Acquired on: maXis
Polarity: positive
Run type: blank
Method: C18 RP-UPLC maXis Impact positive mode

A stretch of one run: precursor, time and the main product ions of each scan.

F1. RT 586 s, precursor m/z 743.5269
[87.043]=604,[117.090]=999,[175.135]=791,[204.095]=595,[232.115]=517,[380.246]=560
[389.256]=578,[409.265]=491,[438.791]=504,[447.296]=664,[467.310]=513,[468.309]=434
[496.833]=704,[505.336]=525,[525.354]=604,[583.892]=417,[737.493]=756,[738.498]=421

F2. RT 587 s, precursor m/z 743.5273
[99.080]=762,[115.075]=681,[117.092]=797,[203.095]=543,[215.145]=653,[232.115]=531
[244.171]=826,[261.135]=676,[380.253]=600,[389.245]=572,[409.267]=629,[438.293]=843
[439.296]=578,[447.291]=774,[467.310]=606,[496.326]=999,[496.833]=687,[563.382]=537

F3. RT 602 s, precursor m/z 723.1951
[79.066]=63,[87.045]=92,[99.080]=224,[108.086]=235,[115.075]=394,[117.090]=999
[137.106]=109,[157.123]=282,[158.124]=53,[173.117]=86,[175.134]=459,[176.139]=101
[233.175]=222,[234.181]=55,[291.216]=80

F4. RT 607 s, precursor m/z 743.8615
[87.043]=379,[115.076]=376,[117.091]=999,[174.075]=314,[175.137]=367,[232.115]=438
[233.172]=321,[261.131]=351,[351.223]=361,[389.253]=472,[409.264]=330,[438.278]=444
[447.299]=564,[467.315]=567,[496.328]=435,[583.899]=435,[621.417]=472,[679.457]=432

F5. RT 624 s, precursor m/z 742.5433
[87.044]=327,[99.078]=382,[115.077]=512,[117.092]=999,[157.118]=382,[175.134]=819
[233.178]=596,[438.290]=399,[467.317]=382,[467.813]=378,[737.501]=479

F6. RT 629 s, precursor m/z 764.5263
[117.092]=38,[157.103]=45,[157.126]=51,[174.071]=41,[186.127]=39,[203.096]=88
[232.120]=44,[233.112]=52,[380.248]=41,[438.291]=70,[467.300]=46,[496.333]=82
[496.826]=80,[737.495]=45,[764.522]=999

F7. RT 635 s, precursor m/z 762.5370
[117.091]=390,[203.095]=428,[204.093]=367,[232.115]=999,[261.134]=590,[262.136]=520
[380.244]=414,[438.294]=966,[467.307]=581,[496.332]=818,[496.830]=367,[505.337]=590
[525.357]=916,[525.849]=567,[583.893]=664,[679.470]=572,[680.465]=358,[737.504]=697

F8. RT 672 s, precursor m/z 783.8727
[117.094]=68,[233.179]=40,[389.259]=66,[409.266]=83,[438.288]=70,[447.293]=48
[467.303]=38,[467.811]=47,[496.327]=87,[525.352]=45,[525.852]=83,[583.405]=42
[679.452]=68,[737.506]=44,[783.873]=999

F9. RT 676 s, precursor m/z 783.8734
[99.079]=39,[117.091]=42,[389.258]=43,[409.268]=51,[409.765]=57,[438.292]=56
[447.290]=42,[467.310]=83,[467.804]=56,[496.325]=67,[496.833]=47,[505.338]=42
[525.341]=75,[525.857]=42,[554.876]=52,[563.375]=42,[679.475]=46,[783.872]=999

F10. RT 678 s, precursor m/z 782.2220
[117.093]=755,[186.123]=741,[232.116]=529,[244.170]=502,[267.177]=475,[409.268]=565
[409.776]=488,[438.290]=999,[447.297]=592,[466.298]=524,[467.808]=660,[496.324]=664
[525.350]=511,[525.850]=592,[554.367]=524,[583.393]=597,[679.460]=782,[737.498]=682

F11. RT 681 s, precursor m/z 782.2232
[175.133]=624,[380.244]=847,[389.255]=815,[409.268]=999,[409.763]=608,[438.291]=657
[438.781]=461,[447.290]=554,[467.303]=977,[496.334]=489,[496.838]=602,[505.334]=576
[525.355]=451,[525.855]=619,[554.375]=640,[554.877]=467,[563.383]=602,[737.495]=831

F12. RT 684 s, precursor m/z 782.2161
[175.130]=365,[273.187]=372,[313.201]=387,[380.247]=999,[409.268]=745,[409.768]=619
[438.283]=726,[447.293]=538,[467.305]=582,[467.819]=417,[496.334]=509,[505.332]=472
[506.355]=417,[525.346]=420,[554.378]=763,[554.875]=428,[583.385]=394,[679.456]=538

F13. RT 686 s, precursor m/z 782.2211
[117.087]=660,[380.249]=705,[409.276]=677,[409.764]=566,[438.282]=999,[447.286]=572
[466.307]=749,[467.305]=699,[467.818]=843,[496.328]=871,[525.343]=672,[525.853]=583
[554.367]=855,[554.870]=677,[621.420]=621,[679.468]=710,[737.495]=655,[738.512]=588
